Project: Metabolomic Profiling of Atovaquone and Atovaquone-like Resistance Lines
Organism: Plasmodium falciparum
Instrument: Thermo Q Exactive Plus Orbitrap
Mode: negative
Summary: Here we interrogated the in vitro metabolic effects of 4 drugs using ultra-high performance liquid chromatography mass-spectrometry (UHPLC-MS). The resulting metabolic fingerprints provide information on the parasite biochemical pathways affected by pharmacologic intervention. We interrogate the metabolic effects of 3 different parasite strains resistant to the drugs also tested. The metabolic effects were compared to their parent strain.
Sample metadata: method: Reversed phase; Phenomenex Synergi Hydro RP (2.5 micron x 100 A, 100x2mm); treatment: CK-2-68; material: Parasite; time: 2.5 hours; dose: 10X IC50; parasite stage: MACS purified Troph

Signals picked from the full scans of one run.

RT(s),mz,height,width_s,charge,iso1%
874,315.182,2.2e5,7,1,18
874,299.141,1.5e5,7,1,19
874,387.166,9.4e4,6,-,-
875,163.061,5.8e5,7,-,-
875,453.213,4.7e5,5,1,23
875,603.262,3.2e5,6,1,33
875,439.159,3.1e5,7,1,27
875,401.182,1.9e5,7,1,27
875,337.164,1.4e5,5,-,-
875,356.147,1.4e5,5,-,-
875,595.276,1.3e5,6,-,-
875,345.051,1.0e5,6,-,-
876,584.381,5.4e5,5,1,31
876,446.349,2.5e5,8,1,28
876,258.135,1.6e5,21,-,-
876,237.074,1.1e5,8,-,-
877,389.274,2.0e5,17,-,-
877,231.087,1.7e5,9,-,-
877,652.193,1.1e5,7,-,-
877,368.242,1.1e5,7,-,-
877,670.329,9.7e4,8,2,86
878,386.255,9.1e4,20,-,-
878,327.179,4.6e5,6,1,19
879,313.163,1.9e5,5,-,-
879,309.093,9.6e4,6,-,-
880,313.183,1.8e5,6,-,-
880,213.075,1.3e5,6,-,-
880,432.333,1.1e5,6,-,-
880,384.240,9.2e4,12,-,-
880,291.181,5.2e5,5,1,17
880,198.114,3.4e5,42,-,-
880,251.112,2.9e5,9,-,-
880,191.090,2.7e5,7,-,-
880,344.208,1.6e5,8,-,-
880,196.134,1.5e5,12,-,-
880,303.076,1.3e5,8,-,-
880,245.120,1.1e5,6,-,-
880,513.130,9.1e4,5,-,-
881,143.108,3.9e5,9,-,-
881,243.171,2.0e5,9,-,-
881,389.266,1.6e5,7,1,25
881,279.148,9.6e4,9,-,-
881,264.137,3.0e5,9,-,-
881,224.129,2.8e5,9,1,12
881,226.070,2.3e5,6,-,-
881,403.282,2.1e5,10,1,21
881,316.213,2.0e5,10,-,-
881,250.115,1.5e5,9,-,-
881,285.255,1.1e5,8,-,-
883,274.166,4.7e5,12,-,-
883,341.080,1.6e5,8,-,-
883,344.183,1.4e5,8,-,-
883,259.166,1.1e5,10,-,-
884,111.082,6.2e5,8,1,9
884,238.072,2.3e5,6,1,15
884,402.250,1.4e5,12,1,29
884,266.134,9.3e4,10,-,-
885,294.170,1.2e5,9,-,-
885,258.098,2.9e5,7,1,12
886,242.213,2.5e5,14,-,-
886,632.095,1.9e5,5,1,27
886,493.095,1.4e5,8,2,45
887,287.125,1.6e5,6,-,-
887,225.113,4.8e5,8,-,-
887,188.093,1.6e5,16,-,-
887,254.067,1.5e5,6,-,-
887,495.223,1.3e5,5,-,-
887,529.125,1.2e5,7,-,-
888,442.208,6.1e5,7,-,-
888,459.246,3.2e5,6,1,22
888,357.226,2.0e5,6,-,-
888,421.162,1.8e5,6,-,-
888,429.086,9.9e4,8,-,-
888,371.171,9.7e4,9,-,-
889,464.615,1.9e5,5,2,32
889,621.272,9.0e4,5,-,-
889,655.297,4.9e5,5,1,36
889,602.266,4.1e5,6,-,-
889,369.189,3.0e5,5,1,15
889,217.072,2.4e5,14,-,-
889,536.236,1.6e5,5,1,28
889,305.551,1.4e5,8,-,-
889,315.544,1.2e5,5,-,-
889,515.145,1.1e5,8,-,-
889,540.354,1.1e5,6,-,-
890,595.276,7.0e5,5,1,31
890,395.111,6.2e5,9,1,16
890,401.182,5.3e5,7,1,26
890,512.323,5.3e5,9,1,30
890,455.229,4.1e5,7,1,21
890,584.381,3.2e5,8,1,37
890,163.061,3.0e5,7,-,-
890,159.066,2.8e5,2,-,-
890,179.472,2.6e5,6,-,-
890,123.009,2.5e5,7,-,-
890,387.166,2.1e5,7,1,23
890,379.137,2.0e5,9,-,-
890,399.166,1.5e5,6,-,-
890,615.283,1.2e5,6,1,36
890,221.093,9.8e4,6,-,-
890,485.097,9.5e4,6,-,-
891,165.019,4.8e5,18,-,-
891,323.131,3.1e5,9,1,19
891,487.218,2.6e5,4,1,27
891,171.103,2.0e5,21,-,-
891,469.208,1.6e5,5,1,23
891,191.092,1.6e5,28,-,-
891,538.266,1.5e5,6,-,-
891,427.197,1.3e5,6,-,-
891,901.404,1.2e5,6,1,52
891,229.108,9.1e4,15,-,-
891,453.213,4.6e5,6,1,25
891,230.103,9.1e4,20,-,-
892,457.208,4.1e5,5,1,25
892,357.222,1.5e5,6,-,-
892,125.061,1.3e5,9,-,-
892,485.239,9.2e4,9,-,-
894,468.224,4.9e5,5,1,26
894,240.124,2.0e5,9,-,-
894,180.034,1.9e5,6,-,-
894,328.250,1.8e5,12,-,-
894,169.051,1.6e5,8,-,-
894,498.087,1.1e5,8,-,-
894,196.025,4.2e5,7,1,9
894,168.103,3.8e5,8,-,-
894,538.627,1.6e5,6,2,37
894,306.077,1.5e5,25,-,-
894,197.082,1.2e5,14,-,-
894,144.103,1.0e5,15,-,-
894,390.287,9.2e4,7,-,-
895,137.024,4.0e5,6,1,11
895,389.556,2.8e5,6,-,-
895,479.178,1.5e5,5,1,25
895,188.101,1.1e5,9,-,-
895,282.207,1.0e5,8,-,-
895,258.208,1.0e5,10,-,-
896,503.959,3.1e5,5,-,-
896,230.176,2.4e5,9,-,-
896,290.198,2.1e5,9,1,16
896,261.135,1.7e5,5,-,-
896,157.106,1.5e5,28,-,-
896,431.192,1.0e5,7,-,-
896,202.109,2.9e5,14,1,11
896,402.011,2.7e5,6,-,-
896,142.124,2.6e5,10,-,-
896,203.093,2.4e5,8,-,-
896,200.129,1.6e5,12,-,-
896,523.168,1.3e5,5,-,-
896,272.223,1.3e5,7,-,-
896,240.485,1.1e5,5,-,-
897,289.010,2.1e5,5,-,-
898,129.056,4.7e5,9,-,-
898,354.984,3.2e5,6,-,-
898,266.153,2.5e5,6,-,-
898,362.603,2.2e5,4,2,30
898,230.140,2.1e5,9,-,-
898,399.323,1.6e5,8,1,26
898,337.035,1.6e5,5,-,-
898,278.116,1.1e5,9,-,-
898,645.015,9.3e4,6,-,-
898,268.150,9.1e4,5,-,-
898,115.921,7.2e5,16,-,-
898,189.077,4.1e5,15,-,-
898,396.994,3.1e5,6,-,-
898,305.045,2.8e5,17,-,-
898,205.072,1.3e5,7,-,-
898,137.061,1.3e5,12,-,-
898,353.030,1.2e5,5,-,-
898,294.962,1.1e5,7,-,-
899,133.014,6.5e5,43,-,-
899,116.929,5.7e5,12,-,-
899,354.975,3.5e5,5,-,-
899,154.051,3.5e5,6,-,-
899,278.967,3.4e5,7,-,-
899,232.119,1.8e5,10,-,-
899,574.875,1.3e5,7,-,-
899,141.056,1.3e5,13,-,-
899,115.004,1.1e5,24,-,-
899,264.339,9.1e4,3,-,-
899,395.102,5.1e5,14,-,-
899,747.937,3.3e5,6,1,14
900,118.992,4.4e5,6,-,-
900,258.099,3.0e5,6,1,15
900,362.929,2.6e5,10,-,-
900,241.280,6.8e5,9,-,-
900,362.920,6.5e5,10,-,-
900,140.072,3.6e5,6,-,-
900,176.936,3.6e5,10,-,-
900,585.076,3.2e5,10,1,28
900,115.076,3.0e5,6,-,-
900,314.234,2.9e5,7,1,26
900,534.197,2.8e5,6,1,20
900,290.948,2.5e5,7,-,-
900,818.853,2.1e5,7,-,-
900,716.126,1.6e5,6,-,-
900,732.121,1.6e5,9,-,-
900,136.964,1.5e5,9,-,-
900,568.858,1.3e5,7,-,-
900,158.925,1.3e5,7,-,-
900,142.087,9.9e4,14,-,-
